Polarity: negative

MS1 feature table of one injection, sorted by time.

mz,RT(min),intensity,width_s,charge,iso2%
610.898,1.74,1.1e1,6,-,-
266.891,1.75,3.6e1,9,-,-
226.879,1.75,1.5e1,4,-,-
459.939,1.75,1.2e1,3,-,-
279.921,1.75,8.1e0,3,-,-
511.994,1.76,4.5e1,3,-,-
330.982,1.76,2.1e1,3,-,-
419.937,1.76,5.1e0,4,-,-
493.940,1.77,2.2e1,6,-,-
553.010,1.77,5.1e0,4,-,-
410.941,1.78,2.8e1,3,-,-
500.101,1.78,2.0e1,3,-,-
565.048,1.79,2.9e1,7,-,-
128.035,1.80,4.5e1,6,-,-
540.059,1.81,1.6e1,4,-,-
102.053,1.82,1.7e1,4,-,-
422.104,1.82,6.1e0,4,-,-
1045.298,1.83,4.1e1,3,-,-
188.055,1.83,3.1e1,4,-,-
312.107,1.84,5.5e1,2,-,-
120.998,1.85,1.4e1,4,-,-
936.293,1.85,1.3e1,3,-,-
1241.358,1.86,1.8e1,2,-,-
309.112,1.87,3.1e1,5,-,-
351.998,1.87,2.6e1,2,-,-
143.044,1.87,6.1e0,3,-,-
685.184,1.88,1.5e1,3,-,-
709.107,1.89,3.7e1,3,-,-
150.038,1.89,2.8e1,4,-,-
427.143,1.89,1.9e1,2,-,-
378.027,1.89,1.7e1,5,-,-
710.075,1.89,1.3e1,4,-,-
527.166,1.89,7.1e0,4,-,-
145.931,1.89,6.1e0,7,-,-
650.083,1.89,3.3e1,3,-,-
338.047,1.89,1.4e1,5,-,-
113.021,1.89,9.1e0,4,-,-
115.002,1.89,7.1e0,6,-,-
306.075,1.90,6.2e1,7,-,-
318.072,1.90,5.0e1,4,-,-
117.017,1.90,2.7e1,3,-,-
482.105,1.90,2.5e1,3,-,-
128.963,1.90,1.1e1,4,-,-
907.206,1.91,1.5e1,5,-,-
111.007,1.91,8.1e0,5,-,-
179.053,1.91,7.1e0,7,-,-
172.957,1.92,2.0e1,5,-,-
566.032,1.92,9.1e0,6,-,-
779.202,1.93,4.3e1,3,-,-
935.268,1.93,1.4e1,3,-,-
102.949,1.93,9.2e0,9,-,-
520.071,1.94,4.8e1,3,-,-
911.244,1.95,3.0e1,3,-,-
161.045,1.95,1.4e1,3,-,-
340.102,1.96,2.7e1,4,-,-
619.982,1.96,8.1e0,5,-,-
103.918,1.96,8.1e0,4,-,-
178.048,1.97,3.2e1,4,-,-
766.229,1.97,1.3e1,4,-,-
130.083,1.98,3.8e1,3,-,-
698.110,1.98,1.9e1,3,-,-
1854.587,1.98,5.1e0,4,-,-
861.181,1.99,2.3e1,2,-,-
383.111,1.99,1.3e1,2,-,-
773.245,1.99,5.1e0,4,-,-
1241.367,2.00,2.2e1,2,-,-
490.062,2.00,1.5e1,4,-,-
450.052,2.00,5.6e1,3,-,-
116.927,2.00,1.2e1,8,-,-
520.075,2.01,5.8e1,5,-,-
102.951,2.01,1.3e1,5,-,-
179.050,2.01,9.4e0,5,-,-
360.016,2.02,3.8e1,3,-,-
1007.794,2.02,1.6e1,7,-,-
1008.272,2.02,1.6e1,5,-,-
1160.848,2.03,2.1e1,7,2,-
701.118,2.03,1.3e1,3,-,-
1162.342,2.03,6.1e0,4,-,-
1160.360,2.04,2.2e1,3,1,-
835.243,2.04,1.6e1,7,-,-
1161.845,2.04,1.2e1,4,-,-
582.145,2.04,9.9e0,8,-,-
111.008,2.04,5.1e0,4,-,-
606.090,2.04,4.1e0,4,-,-
1313.385,2.05,1.9e1,4,1,-
114.056,2.05,1.4e1,4,-,-
483.113,2.05,5.6e1,2,-,-
133.048,2.05,3.0e1,2,-,-
113.022,2.05,1.8e1,10,-,-
102.946,2.05,1.0e1,4,-,-
162.987,2.05,9.1e0,5,-,-
132.864,2.05,6.1e0,9,-,-
282.081,2.06,4.6e1,3,-,-
161.042,2.06,3.3e1,7,-,-
116.926,2.06,1.2e1,4,-,-
926.255,2.06,1.0e1,3,-,-
130.084,2.07,4.3e1,3,-,-
1466.438,2.07,1.9e1,5,1,-
1467.967,2.07,7.1e0,4,-,-
118.991,2.08,6.1e0,3,-,-
1079.313,2.09,2.1e1,5,-,-
1079.814,2.10,1.3e1,7,-,-
935.266,2.10,8.2e0,4,-,-
1233.351,2.11,1.1e1,3,-,-
1007.279,2.11,1.8e1,4,1,-
520.078,2.12,5.2e1,4,-,-
161.041,2.13,2.6e1,4,-,-
1232.878,2.13,1.3e1,4,-,-
103.918,2.14,1.1e1,5,-,-
1538.951,2.14,1.1e1,3,-,-
1691.521,2.15,1.2e1,6,-,-
777.213,2.16,2.6e1,4,-,-
565.039,2.16,1.8e1,8,-,-
1692.553,2.16,8.1e0,5,-,-
613.123,2.16,1.9e1,5,-,-
779.238,2.18,2.0e1,4,-,-
162.977,2.18,5.1e0,6,-,-
119.036,2.19,1.1e1,3,-,-
665.058,2.19,1.0e1,9,-,-
1385.889,2.19,8.1e0,5,-,-
1417.449,2.19,7.1e0,3,-,-
183.015,2.20,1.9e1,3,-,-
396.031,2.21,1.8e1,3,-,-
401.986,2.21,1.5e1,4,-,-
937.262,2.22,1.5e1,3,-,-
521.173,2.22,3.3e1,2,-,-
161.044,2.23,2.4e1,4,-,-
116.927,2.25,1.7e1,6,-,-
101.024,2.25,1.3e1,3,-,-
103.920,2.25,8.1e0,9,-,-
1167.330,2.25,7.1e0,3,-,-
408.031,2.26,3.0e1,4,-,-
183.012,2.26,2.4e1,9,-,-
634.061,2.26,1.8e1,5,-,-
151.026,2.26,9.1e0,3,-,-
112.986,2.26,4.1e0,7,-,-
351.998,2.27,1.8e1,4,-,-
581.146,2.27,4.8e1,4,-,-
333.070,2.27,1.5e1,4,-,-
363.029,2.28,3.9e1,5,-,-
1167.855,2.28,9.1e0,3,-,-
777.220,2.29,2.7e1,2,-,-
361.053,2.29,6.8e0,5,-,-
117.928,2.29,6.1e0,4,-,-
470.953,2.30,5.6e1,4,-,-
783.039,2.30,5.2e1,2,-,-
592.028,2.31,1.6e1,6,-,-
152.892,2.31,1.5e1,4,-,-
1239.897,2.31,5.1e0,4,-,-
590.031,2.32,4.4e1,5,-,-
643.105,2.32,2.6e1,6,-,-
161.041,2.32,1.7e1,5,-,-
116.931,2.32,1.0e1,3,-,-
590.020,2.33,6.1e1,3,-,-
306.073,2.33,1.8e1,5,-,-
1086.833,2.33,6.1e0,6,-,-
102.948,2.34,1.5e1,6,-,-
565.048,2.34,1.4e1,6,-,-
696.052,2.34,7.1e0,6,-,-
1239.405,2.35,8.1e0,3,-,-
620.016,2.35,6.1e0,5,-,-
273.103,2.35,6.1e0,3,-,-
178.975,2.37,4.1e0,4,-,-
137.008,2.38,6.0e1,31,-,-
611.133,2.38,4.3e1,7,-,-
162.981,2.38,7.1e0,5,-,-
418.084,2.38,3.0e1,4,-,-
420.069,2.39,5.1e0,4,-,-
323.979,2.41,4.2e1,3,-,-
150.031,2.42,3.0e1,3,-,-
366.010,2.42,1.5e1,5,-,-
367.072,2.43,4.9e1,2,-,-
283.046,2.43,2.7e1,3,-,-
147.043,2.43,2.6e1,2,-,-
135.049,2.43,4.1e0,4,-,-
179.036,2.44,5.4e1,4,-,-
116.930,2.44,1.7e1,3,-,-
612.137,2.44,1.6e1,6,-,-
590.018,2.44,1.1e1,4,-,-
401.981,2.46,5.6e1,3,-,-
101.022,2.46,2.7e1,4,-,-
508.097,2.46,1.5e1,5,-,-
1009.284,2.46,1.2e1,4,-,-
462.967,2.46,6.1e0,4,-,-
161.045,2.47,3.8e1,3,-,-
360.015,2.48,1.6e1,4,-,-
134.982,2.49,7.1e0,6,-,-
535.065,2.49,6.3e0,2,-,-
102.948,2.50,1.4e1,6,-,-
467.109,2.51,1.8e1,4,-,-
134.863,2.51,7.7e0,6,-,-
450.106,2.51,7.2e0,4,-,-
103.921,2.53,6.1e0,5,-,-
146.932,2.53,6.1e0,4,-,-
164.070,2.56,5.8e1,2,-,-
147.039,2.56,3.8e1,3,-,-
920.966,2.57,2.1e1,3,-,-
532.913,2.57,1.0e1,6,-,-
817.054,2.58,6.1e1,2,-,-
195.030,2.58,5.4e1,3,-,-
